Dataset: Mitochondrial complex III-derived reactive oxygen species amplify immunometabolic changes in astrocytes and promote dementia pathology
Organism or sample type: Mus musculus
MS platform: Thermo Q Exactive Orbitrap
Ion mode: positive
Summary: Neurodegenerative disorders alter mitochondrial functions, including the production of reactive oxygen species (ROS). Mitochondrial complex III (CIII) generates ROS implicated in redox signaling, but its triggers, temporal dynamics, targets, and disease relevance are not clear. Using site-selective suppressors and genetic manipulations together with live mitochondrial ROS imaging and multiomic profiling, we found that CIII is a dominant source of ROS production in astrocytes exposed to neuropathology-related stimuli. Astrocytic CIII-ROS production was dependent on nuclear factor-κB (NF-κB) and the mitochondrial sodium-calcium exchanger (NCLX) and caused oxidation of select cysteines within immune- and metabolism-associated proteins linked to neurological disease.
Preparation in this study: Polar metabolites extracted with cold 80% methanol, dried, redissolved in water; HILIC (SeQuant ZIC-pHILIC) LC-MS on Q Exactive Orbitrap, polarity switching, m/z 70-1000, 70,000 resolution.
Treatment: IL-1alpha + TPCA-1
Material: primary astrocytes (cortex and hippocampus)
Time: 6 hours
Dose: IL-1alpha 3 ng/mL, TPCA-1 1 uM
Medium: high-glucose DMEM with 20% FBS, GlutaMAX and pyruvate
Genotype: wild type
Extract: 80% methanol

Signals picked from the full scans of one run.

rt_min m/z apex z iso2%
10.37 302.070 6.4e5 - -
10.37 103.086 4.9e5 - -
10.39 446.053 2.2e6 - -
10.39 444.055 1.9e6 - -
10.39 712.066 1.2e6 - -
10.39 448.050 1.1e6 - -
10.39 342.043 9.8e5 - -
10.39 552.058 9.5e5 - -
10.39 501.052 9.4e5 - -
10.39 393.049 8.3e5 - -
10.39 285.046 7.1e5 - -
10.39 503.050 5.1e5 - -
10.45 126.022 3.5e7 - -
10.45 171.076 2.5e7 - -
10.45 167.048 2.8e6 1 3
10.45 128.018 1.4e6 - -
10.45 553.058 7.5e5 - -
10.45 450.047 6.0e5 - -
10.45 287.043 4.9e5 - -
10.47 84.044 1.3e7 1 -
10.47 147.069 4.0e6 - -
10.47 147.067 1.9e6 - -
10.49 101.071 1.1e7 1 -
10.49 102.055 3.0e6 - -
10.49 143.048 1.2e6 - -
10.49 76.076 5.4e5 - -
10.51 147.076 1.0e9 1 1
10.51 171.076 3.6e7 1 1
10.51 137.071 1.3e7 1 -
10.51 713.065 9.8e6 1 84
10.51 711.068 8.6e6 - -
10.51 148.073 7.9e6 1 -
10.51 290.134 5.7e6 1 -
10.51 717.059 4.7e6 - -
10.51 709.071 4.1e6 1 -
10.51 251.036 2.0e6 - -
10.51 719.056 1.8e6 - -
10.51 499.055 1.7e6 - -
10.51 497.058 1.2e6 - -
10.51 707.074 1.1e6 - -
